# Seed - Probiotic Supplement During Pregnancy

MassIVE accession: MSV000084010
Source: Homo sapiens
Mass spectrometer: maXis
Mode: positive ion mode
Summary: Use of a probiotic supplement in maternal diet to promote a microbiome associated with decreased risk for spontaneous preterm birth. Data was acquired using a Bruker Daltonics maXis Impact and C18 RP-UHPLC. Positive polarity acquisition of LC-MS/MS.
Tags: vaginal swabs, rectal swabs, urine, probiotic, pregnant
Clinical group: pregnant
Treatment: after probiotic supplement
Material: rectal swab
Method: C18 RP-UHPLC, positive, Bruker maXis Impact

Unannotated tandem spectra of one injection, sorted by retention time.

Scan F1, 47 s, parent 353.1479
mzs = { 112.990, 115.004, 129.022, 133.018, 157.082, 171.032, 173.048, 189.042, 191.059, 207.050, 209.068, 219.053, 220.053, 237.065 };
intensities = { 9, 15, 5, 7, 12, 26, 68, 19, 60, 10, 14, 100, 10, 12 };

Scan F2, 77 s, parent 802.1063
mzs = { 179.065, 181.083, 182.086, 183.098, 184.100, 622.023, 644.007, 645.022 };
intensities = { 5, 99, 10, 100, 8, 7, 23, 4 };

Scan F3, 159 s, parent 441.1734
mzs = { 185.043, 204.074, 233.077, 279.122, 441.172 };
intensities = { 7, 11, 4, 4, 100 };

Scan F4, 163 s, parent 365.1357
mzs = { 305.155, 306.161, 348.203, 363.162, 365.135 };
intensities = { 26, 5, 4, 100, 23 };

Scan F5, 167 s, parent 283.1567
mzs = { 177.138, 178.143, 191.153, 197.046, 205.133, 219.149, 223.145, 237.161, 247.143, 248.149, 265.154, 266.153, 267.161, 281.138 };
intensities = { 100, 9, 7, 4, 19, 19, 28, 5, 97, 15, 33, 14, 5, 16 };

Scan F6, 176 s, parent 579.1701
mzs = { 237.076, 267.155, 281.136, 283.157, 323.141, 337.107, 338.109, 365.099, 365.135, 577.199, 579.170 };
intensities = { 7, 8, 9, 5, 4, 13, 7, 5, 5, 5, 100 };

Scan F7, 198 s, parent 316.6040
mzs = { 98.974, 105.033, 110.974, 116.986, 128.983, 131.049, 133.060, 149.059, 150.064, 151.039, 152.042, 157.065, 158.997, 159.082, 167.069, 169.076, 170.071, 170.997, 177.053, 177.991, 181.049, 181.086, 187.075, 188.079, 189.090, 193.086, 194.039, 196.007, 204.074, 217.084, 219.100, 221.122, 224.070, 229.044, 241.092, 249.112 };
intensities = { 18, 37, 18, 7, 5, 9, 6, 100, 9, 12, 6, 5, 6, 10, 24, 5, 5, 8, 13, 6, 6, 5, 21, 6, 8, 7, 5, 7, 7, 6, 6, 5, 4, 5, 5, 34 };

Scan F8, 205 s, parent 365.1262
mzs = { 105.036, 129.048, 137.058, 160.990, 167.070, 181.048, 349.159, 363.170, 365.122 };
intensities = { 3, 4, 8, 5, 4, 5, 4, 4, 100 };

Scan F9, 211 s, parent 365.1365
mzs = { 167.068, 229.074, 251.082, 347.183, 349.168, 349.203, 362.686, 363.177, 365.134 };
intensities = { 19, 20, 25, 21, 34, 59, 19, 34, 100 };

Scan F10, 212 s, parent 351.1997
mzs = { 89.059, 133.087, 161.062, 177.113, 227.058, 333.199, 349.162 };
intensities = { 54, 33, 22, 44, 23, 29, 100 };

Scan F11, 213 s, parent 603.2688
mzs = { 227.059, 228.063, 245.069, 246.072, 263.080, 264.083, 415.164, 416.167, 417.168, 433.175 };
intensities = { 37, 3, 43, 4, 27, 3, 100, 21, 4, 2 };

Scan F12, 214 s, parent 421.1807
mzs = { 97.100, 125.096, 167.069, 187.072, 205.084, 215.065, 231.054, 231.081, 233.076, 234.079, 235.130, 249.089, 251.086, 337.158, 339.173, 355.169, 365.157, 373.182, 383.165, 384.170, 401.174, 421.183 };
intensities = { 2, 3, 3, 2, 2, 4, 3, 5, 100, 12, 3, 2, 5, 4, 4, 5, 3, 2, 26, 6, 3, 2 };

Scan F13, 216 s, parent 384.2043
mzs = { 89.060, 181.047, 263.083, 267.120, 381.188, 382.203, 384.204 };
intensities = { 6, 5, 5, 5, 5, 4, 100 };

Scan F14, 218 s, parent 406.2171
mzs = { 89.059, 133.086, 167.073, 177.113, 181.048, 189.046, 207.053, 233.075, 278.097, 391.213, 403.214, 403.706, 406.217 };
intensities = { 3, 2, 1, 2, 2, 1, 2, 3, 1, 2, 2, 2, 100 };

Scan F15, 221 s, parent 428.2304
mzs = { 133.086, 144.075, 159.064, 211.111, 233.070, 239.056, 259.080, 277.098, 403.711, 425.221, 425.720, 426.222, 428.230 };
intensities = { 1, 1, 1, 1, 2, 1, 2, 2, 1, 2, 3, 1, 100 };

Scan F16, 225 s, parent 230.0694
mzs = { 77.038, 93.000, 100.991, 105.033, 106.036, 117.000, 145.016, 147.983, 149.059, 150.064, 160.991, 161.993, 163.027, 165.992, 179.001, 180.004, 184.003, 197.011, 198.016, 215.022 };
intensities = { 11, 2, 6, 89, 6, 7, 10, 14, 27, 3, 100, 8, 5, 8, 75, 4, 5, 44, 3, 17 };

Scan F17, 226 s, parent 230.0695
mzs = { 77.039, 93.000, 100.991, 105.033, 106.038, 117.002, 145.015, 147.983, 148.986, 149.060, 150.062, 160.991, 161.995, 163.029, 164.983, 165.993, 179.001, 179.975, 180.004, 182.993, 184.004, 197.012, 198.012, 215.023, 216.028, 217.024 };
intensities = { 15, 2, 4, 83, 7, 5, 11, 19, 2, 29, 3, 100, 6, 9, 3, 11, 77, 3, 3, 3, 5, 48, 3, 21, 3, 2 };

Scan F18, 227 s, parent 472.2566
mzs = { 89.058, 129.070, 149.059, 177.116, 233.076, 261.110, 263.125, 265.113, 265.140, 267.120, 301.098, 451.266, 464.228, 469.253, 469.746, 472.256 };
intensities = { 1, 1, 1, 1, 7, 4, 10, 1, 5, 2, 2, 1, 1, 4, 2, 100 };

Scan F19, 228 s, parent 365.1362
mzs = { 165.052, 251.126, 265.139, 293.134, 309.166, 347.182, 349.202, 363.179 };
intensities = { 15, 100, 44, 19, 28, 15, 66, 28 };

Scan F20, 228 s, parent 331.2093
mzs = { 105.031, 109.100, 149.057, 288.199, 329.193, 331.209 };
intensities = { 4, 3, 4, 3, 14, 100 };

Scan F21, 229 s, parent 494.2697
mzs = { 89.062, 133.086, 177.111, 233.073, 251.161, 267.052, 283.087, 283.152, 301.101, 407.799, 469.242, 491.259, 491.761, 492.266, 494.270 };
intensities = { 1, 1, 1, 2, 1, 1, 1, 1, 1, 1, 1, 2, 3, 1, 100 };

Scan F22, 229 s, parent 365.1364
mzs = { 105.033, 149.059, 160.991, 167.070, 205.080, 233.115, 251.124, 252.129, 265.140, 291.157, 293.138, 309.168, 349.198, 363.177, 363.215, 365.140 };
intensities = { 9, 8, 12, 14, 39, 11, 100, 10, 11, 12, 26, 15, 37, 10, 16, 38 };

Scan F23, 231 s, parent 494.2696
mzs = { 133.087, 229.088, 233.077, 265.143, 274.039, 474.365, 494.272 };
intensities = { 3, 3, 3, 3, 2, 3, 100 };

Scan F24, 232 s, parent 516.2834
mzs = { 89.058, 133.098, 144.076, 177.110, 188.100, 191.138, 218.097, 233.075, 267.053, 277.099, 305.136, 306.137, 337.105, 513.271, 513.779, 514.275, 516.283 };
intensities = { 1, 1, 1, 1, 1, 1, 1, 1, 1, 1, 6, 1, 1, 2, 1, 1, 100 };

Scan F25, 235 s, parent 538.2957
mzs = { 89.059, 133.085, 166.088, 177.117, 233.081, 277.103, 333.061, 355.044, 477.246, 535.292, 535.787, 536.288, 538.297 };
intensities = { 1, 1, 1, 1, 1, 1, 3, 1, 1, 2, 2, 1, 100 };

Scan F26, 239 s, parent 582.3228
mzs = { 89.059, 107.049, 124.038, 133.087, 177.110, 209.077, 233.065, 237.104, 267.152, 268.080, 323.106, 323.147, 337.105, 365.139, 558.022, 579.309, 579.811, 580.314, 582.323 };
intensities = { 1, 1, 1, 1, 1, 1, 1, 1, 1, 1, 1, 1, 1, 1, 1, 2, 1, 1, 100 };

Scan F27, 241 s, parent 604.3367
mzs = { 133.084, 144.076, 166.091, 177.112, 237.106, 389.196, 601.328, 601.818, 604.336 };
intensities = { 1, 1, 1, 1, 1, 1, 2, 1, 100 };

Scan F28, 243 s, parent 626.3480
mzs = { 133.086, 476.993, 478.982, 540.009, 541.007, 542.010, 559.021, 622.035, 623.031, 623.344, 624.035, 626.348 };
intensities = { 2, 2, 2, 2, 8, 2, 4, 2, 80, 2, 22, 100 };

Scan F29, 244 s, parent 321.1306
mzs = { 107.084, 211.066, 249.149, 319.185, 321.129 };
intensities = { 4, 5, 5, 5, 100 };

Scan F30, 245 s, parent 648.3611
mzs = { 89.056, 133.086, 144.075, 177.111, 188.103, 335.180, 337.105, 338.111, 645.349, 645.858, 646.372, 648.361 };
intensities = { 1, 1, 1, 1, 1, 1, 8, 2, 3, 1, 1, 100 };

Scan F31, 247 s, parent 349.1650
mzs = { 123.082, 143.107, 149.060, 191.105, 207.099, 207.136, 333.205, 347.190, 349.165 };
intensities = { 10, 9, 13, 10, 12, 11, 11, 22, 100 };

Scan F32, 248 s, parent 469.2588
mzs = { 171.116, 233.077, 251.126, 271.093, 299.198, 321.121, 409.215, 449.258, 466.259, 466.295, 467.253, 469.265 };
intensities = { 19, 18, 15, 18, 15, 19, 17, 17, 17, 19, 100, 100 };

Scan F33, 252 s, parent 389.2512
mzs = { 90.874, 123.085, 178.119, 181.050, 235.093, 333.167, 335.172, 373.195, 387.229, 389.251 };
intensities = { 2, 2, 2, 3, 3, 3, 2, 2, 4, 100 };

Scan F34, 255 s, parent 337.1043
mzs = { 105.035, 179.001, 335.183, 337.105 };
intensities = { 2, 3, 100, 13 };

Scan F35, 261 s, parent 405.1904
mzs = { 97.065, 97.103, 125.061, 125.094, 153.091, 171.102, 189.110, 199.094, 217.104, 227.127, 228.131, 241.079, 245.138, 369.198, 387.203, 403.176, 403.217, 405.188 };
intensities = { 10, 5, 5, 16, 6, 11, 6, 7, 7, 35, 7, 5, 7, 5, 5, 5, 6, 100 };

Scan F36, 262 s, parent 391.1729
mzs = { 83.085, 111.079, 149.095, 157.085, 171.096, 203.127, 213.113, 217.142, 218.149, 231.123, 245.139, 333.203, 373.217, 389.193, 391.172 };
intensities = { 4, 4, 4, 12, 4, 3, 7, 7, 5, 8, 4, 3, 6, 16, 100 };

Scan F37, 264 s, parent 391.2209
mzs = { 137.061, 169.085, 213.111, 227.125, 233.081, 277.140, 373.204, 389.194 };
intensities = { 24, 25, 27, 27, 34, 30, 36, 100 };

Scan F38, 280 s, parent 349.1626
mzs = { 101.057, 137.021, 149.059, 233.076, 347.147, 347.211, 349.162 };
intensities = { 4, 7, 5, 9, 6, 6, 100 };

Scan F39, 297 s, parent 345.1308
mzs = { 105.033, 106.036, 133.099, 135.042, 155.104, 163.074, 179.068, 240.230, 345.132 };
intensities = { 34, 8, 6, 10, 7, 29, 22, 42, 100 };

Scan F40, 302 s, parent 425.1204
mzs = { 105.038, 163.075, 195.065, 423.234, 425.119 };
intensities = { 7, 13, 4, 5, 100 };
